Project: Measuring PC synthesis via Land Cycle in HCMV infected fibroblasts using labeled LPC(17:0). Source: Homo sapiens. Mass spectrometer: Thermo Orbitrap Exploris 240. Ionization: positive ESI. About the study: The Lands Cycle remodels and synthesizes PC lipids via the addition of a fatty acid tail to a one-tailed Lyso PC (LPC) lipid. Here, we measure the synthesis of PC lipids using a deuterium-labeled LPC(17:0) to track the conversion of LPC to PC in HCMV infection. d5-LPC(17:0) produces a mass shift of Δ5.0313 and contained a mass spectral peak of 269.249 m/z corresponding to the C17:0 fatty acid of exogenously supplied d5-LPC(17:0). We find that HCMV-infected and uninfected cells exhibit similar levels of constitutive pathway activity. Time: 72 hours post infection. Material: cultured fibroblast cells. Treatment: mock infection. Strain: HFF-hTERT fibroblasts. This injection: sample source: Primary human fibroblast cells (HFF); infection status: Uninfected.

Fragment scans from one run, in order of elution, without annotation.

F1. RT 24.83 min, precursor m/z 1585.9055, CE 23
165.0469(0.655)|202.0959(1.000)|224.9582(0.740)|
248.1260(0.605)|251.3142(0.664)|324.9803(0.637)|
349.1915(0.709)|646.8281(0.712)|916.8870(0.661)|
959.9550(0.835)|1462.9329(0.669)|1555.4011(0.781)

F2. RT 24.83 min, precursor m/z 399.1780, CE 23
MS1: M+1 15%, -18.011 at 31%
80.1011(0.029)|101.0569(0.025)|201.0699(0.029)|
387.9952(0.024)|399.1778(1.000)

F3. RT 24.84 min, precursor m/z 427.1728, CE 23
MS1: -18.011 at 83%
68.8848(0.187)|185.1231(0.193)|248.9226(0.226)|
427.1727(1.000)

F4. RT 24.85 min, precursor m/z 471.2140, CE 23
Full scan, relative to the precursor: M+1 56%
100.0733(0.221)|106.9014(0.207)|173.1186(0.207)|
183.8799(0.261)|241.2379(0.204)|471.2143(1.000)

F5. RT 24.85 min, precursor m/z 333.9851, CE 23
51.0038(0.693)|67.3328(0.623)|67.3408(0.581)|
76.7157(0.562)|87.5615(0.563)|97.0501(0.659)|
105.7386(0.609)|111.7637(0.588)|161.3824(0.689)|
201.7570(0.607)|204.0272(1.000)

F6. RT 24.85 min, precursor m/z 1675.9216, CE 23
150.7119(0.884)|155.6015(1.000)|198.2274(0.899)|
210.7216(0.780)|222.8750(0.780)|355.2874(0.790)|
989.0745(0.837)|1102.8804(0.814)|1452.5399(0.892)

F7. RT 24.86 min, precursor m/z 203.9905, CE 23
45.9563(0.162)|57.9363(0.168)|88.9780(0.240)|
179.0035(0.188)|202.0890(0.314)|203.9907(1.000)

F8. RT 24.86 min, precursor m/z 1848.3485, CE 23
202.0889(1.000)|291.2285(0.563)|367.1118(0.504)|
526.4154(0.579)|569.2864(0.595)|635.9701(0.530)|
645.5302(0.532)|1098.8490(0.577)|1156.6738(0.715)|
1535.5691(0.735)|1535.8517(0.856)|1571.4967(0.643)

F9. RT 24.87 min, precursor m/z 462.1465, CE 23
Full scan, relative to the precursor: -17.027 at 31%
55.9750(0.937)|112.0820(0.922)|303.8873(0.886)|
402.7163(1.000)

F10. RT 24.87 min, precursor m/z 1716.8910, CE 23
288.4690(0.896)|360.6984(0.872)|560.3378(1.000)|
622.7560(0.811)|848.7772(0.777)|1003.6639(0.853)|
1035.0616(0.804)

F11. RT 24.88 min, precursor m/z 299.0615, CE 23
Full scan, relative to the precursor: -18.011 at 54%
62.8955(0.603)|232.2180(0.530)|240.8751(0.576)|
299.0621(1.000)

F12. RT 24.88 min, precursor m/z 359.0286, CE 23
89.0781(0.471)|156.6187(0.482)|202.0890(1.000)|
317.2903(0.536)

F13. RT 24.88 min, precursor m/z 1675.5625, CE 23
206.1400(0.911)|318.1436(0.885)|318.5394(0.917)|
346.9181(1.000)|692.0016(0.886)

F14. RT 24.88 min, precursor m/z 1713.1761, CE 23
180.1262(0.562)|202.0888(1.000)|211.2072(0.633)|
230.9044(0.613)|297.4087(0.617)|307.2280(0.602)|
1009.5750(0.642)|1468.9377(0.717)

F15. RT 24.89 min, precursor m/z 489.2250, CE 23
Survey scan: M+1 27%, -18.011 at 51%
199.9152(0.078)|202.0890(0.142)|206.8890(0.082)|
238.2710(0.085)|313.9425(0.086)|348.9630(0.074)|
418.9983(0.097)|489.2257(1.000)

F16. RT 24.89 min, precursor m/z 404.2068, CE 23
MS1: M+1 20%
50.0436(0.903)|50.9864(0.859)|89.0008(0.920)|
89.9163(0.865)|103.0779(0.898)|197.1959(1.000)|
197.2075(0.842)|262.1714(0.870)|363.1800(0.906)

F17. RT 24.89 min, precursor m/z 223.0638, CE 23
58.9188(0.176)|100.0631(0.158)|155.8715(0.163)|
171.1851(0.149)|223.0635(1.000)

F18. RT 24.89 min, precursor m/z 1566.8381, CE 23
260.9018(0.703)|288.9806(0.695)|296.4170(0.785)|
306.7047(0.728)|732.9062(1.000)|733.7074(0.929)|
899.3339(0.847)

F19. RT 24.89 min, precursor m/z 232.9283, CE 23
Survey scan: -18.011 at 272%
58.0347(0.520)|187.1477(0.506)|202.0890(1.000)

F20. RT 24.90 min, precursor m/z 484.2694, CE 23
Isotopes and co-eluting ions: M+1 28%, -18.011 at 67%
66.8971(0.589)|166.0524(0.483)|202.0658(0.812)|
484.2737(1.000)

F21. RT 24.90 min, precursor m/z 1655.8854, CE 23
153.9178(0.852)|191.5635(0.796)|226.8447(0.796)|
281.7808(0.813)|1072.5363(0.820)|1381.5220(1.000)

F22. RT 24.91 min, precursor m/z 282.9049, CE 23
50.1303(0.913)|59.4107(0.779)|74.6892(1.000)|
82.3943(0.871)|164.6506(0.826)|215.1418(0.758)|
261.9548(0.779)

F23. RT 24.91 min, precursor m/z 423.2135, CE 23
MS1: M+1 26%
52.0113(0.082)|88.9786(0.102)|217.8397(0.094)|
299.0113(0.084)|377.8983(0.096)|381.8633(0.102)|
423.2142(1.000)

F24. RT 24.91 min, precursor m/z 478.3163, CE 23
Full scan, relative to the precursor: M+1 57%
97.0164(0.903)|113.1207(0.881)|120.8818(0.986)|
153.0404(1.000)|202.0036(0.950)

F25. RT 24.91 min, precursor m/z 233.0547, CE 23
149.0063(0.196)|156.8036(0.225)|233.0547(1.000)

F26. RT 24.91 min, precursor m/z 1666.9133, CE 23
163.6558(0.698)|268.1032(0.840)|323.6725(0.764)|
406.9724(0.903)|664.4000(1.000)

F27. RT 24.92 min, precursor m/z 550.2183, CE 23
62.0636(0.522)|81.0866(0.611)|100.9238(0.533)|
107.0759(0.568)|143.0567(0.583)|165.9044(0.636)|
171.0749(0.620)|202.0657(1.000)|234.2962(0.548)|
322.2018(0.552)|390.0674(0.596)|455.7924(0.656)

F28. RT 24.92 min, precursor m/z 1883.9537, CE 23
189.8889(0.767)|230.1037(0.837)|253.3528(0.778)|
379.7907(0.913)|411.7077(1.000)|452.7664(0.859)|
562.7344(0.820)|590.4347(0.948)|879.9645(0.902)|
1617.7405(0.958)|1722.7860(0.851)

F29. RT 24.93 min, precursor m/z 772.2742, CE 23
104.7425(0.903)|112.7065(0.837)|147.0572(0.945)|
224.2801(0.886)|280.4760(1.000)

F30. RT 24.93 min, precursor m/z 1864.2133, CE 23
376.9599(0.874)|396.5691(0.786)|542.9188(0.744)|
571.7502(1.000)|585.9722(0.936)

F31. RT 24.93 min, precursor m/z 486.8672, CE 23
56.0688(0.854)|56.1303(0.760)|56.2880(0.747)|
104.4941(0.898)|105.3195(1.000)|120.3759(0.889)|
129.8814(0.948)|152.6376(0.877)|156.6304(0.855)|
185.3491(0.871)|310.2734(0.775)

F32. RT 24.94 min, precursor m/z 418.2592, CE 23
50.8152(0.860)|58.1139(0.839)|62.6296(0.807)|
62.7639(0.895)|67.0957(0.935)|69.1849(0.835)|
70.5900(0.858)|74.1209(0.846)|137.0974(1.000)|
261.4668(0.920)|310.6884(0.974)|318.4001(0.788)

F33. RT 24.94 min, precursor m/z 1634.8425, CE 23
161.4276(0.488)|202.0887(1.000)|214.8992(0.494)|
227.0331(0.463)|368.7299(0.483)|377.1966(0.483)|
410.2557(0.495)|631.8497(0.526)|792.7729(0.495)|
919.6605(0.484)|971.0583(0.564)|1430.5317(0.541)|
1505.6654(0.725)

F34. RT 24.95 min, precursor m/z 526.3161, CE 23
90.9450(1.000)|94.1329(0.898)|130.8640(0.790)|
147.1921(0.785)|333.9422(0.947)|358.7363(0.770)

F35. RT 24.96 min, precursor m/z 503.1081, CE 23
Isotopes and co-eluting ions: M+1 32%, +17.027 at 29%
142.0802(0.298)|149.0447(0.348)|167.0557(0.536)|
202.0657(0.445)|210.1840(0.243)|236.7316(0.267)|
239.0943(0.396)|281.0499(0.302)|299.0616(1.000)|
301.1390(0.267)|374.4034(0.281)|415.0365(0.846)|
434.9973(0.264)

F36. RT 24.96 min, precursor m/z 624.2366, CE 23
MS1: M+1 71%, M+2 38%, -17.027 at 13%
117.9453(0.737)|295.1032(1.000)|302.2692(0.761)|
356.3215(0.700)

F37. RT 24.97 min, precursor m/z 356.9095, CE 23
60.9534(0.740)|287.0078(1.000)|312.8489(0.721)

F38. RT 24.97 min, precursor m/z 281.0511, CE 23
152.0945(0.935)|161.1521(0.852)|169.9506(0.856)|
281.0527(1.000)

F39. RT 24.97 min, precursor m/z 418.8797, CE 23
56.9048(0.857)|59.0572(0.989)|71.9330(0.958)|
81.0492(0.864)|209.1742(0.891)|341.9143(1.000)|
350.8934(0.915)

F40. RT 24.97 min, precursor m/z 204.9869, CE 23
49.9060(0.115)|86.8791(0.101)|88.9782(0.172)|
204.9868(1.000)

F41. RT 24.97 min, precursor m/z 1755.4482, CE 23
199.4758(0.806)|216.1702(0.859)|231.0876(0.817)|
421.2159(0.855)|1711.8419(1.000)

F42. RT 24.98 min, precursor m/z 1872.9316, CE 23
153.3821(0.877)|183.1301(0.879)|197.9909(0.847)|
258.5141(0.831)|409.6559(0.924)|1242.7651(0.974)|
1387.7781(1.000)

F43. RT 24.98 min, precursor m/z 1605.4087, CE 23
159.6906(0.772)|231.8018(0.735)|231.9175(0.798)|
289.6011(0.870)|526.9537(0.792)|695.4761(1.000)|
872.8060(0.788)

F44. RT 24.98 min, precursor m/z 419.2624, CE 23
50.7601(0.730)|56.2265(0.850)|56.2678(0.708)|
79.5376(0.621)|82.1912(0.705)|84.9258(0.682)|
106.3793(0.743)|109.5684(0.664)|140.7906(0.679)|
142.4272(0.722)|162.4573(0.773)|193.4071(0.750)|
210.2963(0.757)|282.9059(1.000)

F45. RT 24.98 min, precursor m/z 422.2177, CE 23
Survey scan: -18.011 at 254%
95.9034(0.796)|129.9767(0.763)|345.1450(1.000)|
361.3479(0.941)|383.1594(0.918)

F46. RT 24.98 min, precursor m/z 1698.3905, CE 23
173.8821(0.658)|199.8924(0.657)|202.0888(1.000)|
646.0842(0.620)|658.0176(0.748)|666.6882(0.690)|
806.3051(0.669)|1271.5043(0.770)

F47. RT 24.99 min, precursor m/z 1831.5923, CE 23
154.0092(0.769)|241.4779(0.884)|308.0491(0.864)|
401.6568(0.822)|401.9321(0.870)|476.2993(0.803)|
537.5385(0.947)|1080.8127(0.862)|1306.9059(0.980)|
1379.4110(1.000)

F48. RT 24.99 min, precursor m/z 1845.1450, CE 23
162.6326(0.504)|202.0890(1.000)|295.0716(0.559)|
446.6241(0.598)|511.0790(0.619)|558.6151(0.554)|
993.2542(0.586)

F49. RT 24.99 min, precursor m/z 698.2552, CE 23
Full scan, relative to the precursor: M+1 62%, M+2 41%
80.9480(0.659)|81.9895(0.582)|88.9780(0.708)|
144.9269(0.714)|196.8514(0.617)|239.0951(0.980)|
276.8610(0.744)|295.1027(1.000)|299.0592(0.789)|
369.1213(0.991)|402.1333(0.711)|460.6544(0.737)

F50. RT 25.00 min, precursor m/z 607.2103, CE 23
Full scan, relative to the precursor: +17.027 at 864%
107.9356(0.527)|170.0195(0.519)|201.1404(0.469)|
202.0890(1.000)|242.8380(0.456)|252.9971(0.459)|
357.7681(0.508)|455.9969(0.570)|599.9485(0.467)

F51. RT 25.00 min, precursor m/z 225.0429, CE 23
108.9543(0.336)|123.9216(0.344)|202.0658(0.548)|
225.0436(1.000)

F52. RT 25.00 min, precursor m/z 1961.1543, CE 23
150.2780(0.780)|165.6781(0.747)|179.8105(1.000)|
245.9162(0.720)|261.3242(0.787)|302.1607(0.833)|
317.7772(0.755)|330.3963(0.751)|334.5970(0.938)|
369.9279(0.774)|403.0126(0.755)|410.8743(0.744)|
665.6435(0.838)|840.0134(0.811)|1283.6178(0.827)|
1478.7528(0.829)

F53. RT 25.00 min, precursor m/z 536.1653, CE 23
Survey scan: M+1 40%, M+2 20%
92.0164(0.229)|159.8058(0.242)|281.0511(0.536)|
299.0614(1.000)|415.0381(0.551)|503.1053(0.285)

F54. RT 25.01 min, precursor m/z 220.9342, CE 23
53.1911(0.208)|59.8708(0.216)|62.5457(0.190)|
64.1859(0.197)|90.9764(1.000)|93.8339(0.233)|
143.3613(0.216)|173.9380(0.206)

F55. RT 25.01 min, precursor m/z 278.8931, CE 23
96.0564(0.876)|136.9994(1.000)

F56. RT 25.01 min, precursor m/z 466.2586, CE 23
52.9603(0.876)|56.0286(0.917)|62.8853(0.987)|
85.0060(0.958)|114.9965(0.943)|154.0158(1.000)|
161.0445(0.944)|200.8903(0.942)|219.0221(0.902)|
334.0027(0.920)

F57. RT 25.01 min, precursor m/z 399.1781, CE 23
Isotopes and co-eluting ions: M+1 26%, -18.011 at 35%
107.0897(0.026)|123.0108(0.035)|231.9718(0.028)|
270.9053(0.029)|277.2908(0.027)|399.1774(1.000)

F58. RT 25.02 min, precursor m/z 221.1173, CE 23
90.9767(0.180)|132.9139(0.047)|221.1171(1.000)

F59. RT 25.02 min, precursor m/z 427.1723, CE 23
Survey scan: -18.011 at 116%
53.1714(0.143)|58.8305(0.136)|60.1236(0.122)|
79.3444(0.143)|111.2868(0.152)|122.4635(0.135)|
161.4796(0.139)|200.2838(0.147)|277.2467(0.132)|
427.1727(1.000)

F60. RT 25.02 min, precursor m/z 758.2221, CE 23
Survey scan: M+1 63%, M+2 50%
149.0454(0.071)|167.0557(0.137)|202.0658(0.093)|
221.0846(0.166)|225.0432(0.100)|239.0953(0.230)|
281.0507(0.294)|295.1037(0.100)|299.0617(1.000)|
341.0187(0.081)|355.0700(0.501)|357.6581(0.051)|
359.0287(0.432)|415.0370(0.412)|429.0885(0.697)|
480.4301(0.048)|503.1068(0.480)|758.2220(0.127)

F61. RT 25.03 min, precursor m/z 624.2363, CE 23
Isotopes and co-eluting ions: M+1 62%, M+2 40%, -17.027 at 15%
66.9161(0.776)|76.0392(0.737)|88.9781(0.785)|
344.1143(0.689)|389.1552(0.831)|576.4131(1.000)

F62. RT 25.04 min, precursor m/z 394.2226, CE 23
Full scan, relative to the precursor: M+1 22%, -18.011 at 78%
95.9999(0.922)|101.1166(0.905)|147.1168(0.969)|
176.1161(0.862)|196.1229(0.983)|228.7354(1.000)

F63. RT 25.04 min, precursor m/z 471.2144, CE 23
52.6711(0.158)|55.6861(0.186)|61.6947(0.180)|
94.2977(0.176)|95.8481(0.176)|107.7327(0.187)|
108.7760(0.192)|166.3998(0.188)|202.0657(0.358)|
219.7287(0.177)|225.5863(0.174)|272.6005(0.215)|
439.7038(0.192)|471.2140(1.000)

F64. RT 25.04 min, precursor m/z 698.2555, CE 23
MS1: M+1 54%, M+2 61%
77.1842(0.896)|83.1498(0.875)|91.3342(0.872)|
128.4873(0.982)|195.0569(0.945)|314.3392(0.924)|
608.4964(1.000)

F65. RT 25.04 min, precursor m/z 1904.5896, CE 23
281.4089(0.888)|288.1335(0.902)|327.8919(0.877)|
635.3576(1.000)|668.6267(0.956)|721.7786(0.872)|
793.2954(0.829)|1861.3027(0.915)

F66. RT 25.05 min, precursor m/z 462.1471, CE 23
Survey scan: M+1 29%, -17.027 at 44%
133.0063(0.971)|179.0151(0.818)|180.9032(0.926)|
200.8549(0.870)|445.3310(0.983)|446.2498(1.000)

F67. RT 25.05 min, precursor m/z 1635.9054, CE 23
160.4300(0.812)|169.8277(0.879)|302.2400(0.836)|
604.7847(1.000)|725.1270(0.983)

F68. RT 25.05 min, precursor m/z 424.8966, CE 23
53.8931(0.983)|71.0806(0.900)|321.7558(0.984)|
392.4023(1.000)

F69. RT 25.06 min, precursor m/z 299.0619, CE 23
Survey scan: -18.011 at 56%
133.1170(0.391)|146.8484(0.358)|299.0619(1.000)

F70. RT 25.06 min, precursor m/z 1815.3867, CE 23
172.5540(0.903)|219.9071(0.856)|225.5077(0.919)|
247.5398(0.761)|391.0958(0.934)|664.8074(0.911)|
766.4310(1.000)|819.4257(0.844)|1245.0525(0.891)|
1714.8752(0.920)

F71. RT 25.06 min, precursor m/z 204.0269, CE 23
64.0143(0.129)|85.0838(0.132)|88.0966(0.135)|
101.1251(0.131)|110.0089(0.130)|179.8665(0.156)|
204.0271(1.000)

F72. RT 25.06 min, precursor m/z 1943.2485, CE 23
239.0623(1.000)|409.0703(0.928)|418.3145(0.981)|
432.3889(0.945)

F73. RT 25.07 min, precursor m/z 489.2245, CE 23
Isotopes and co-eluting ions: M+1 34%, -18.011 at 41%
174.1866(0.091)|285.1776(0.072)|400.9844(0.106)|
445.4567(0.071)|489.2251(1.000)

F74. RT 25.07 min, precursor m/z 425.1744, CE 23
54.0535(0.349)|113.9345(0.476)|192.7806(0.364)|
206.0710(0.398)|278.2362(0.402)|337.2181(0.323)|
425.1741(1.000)
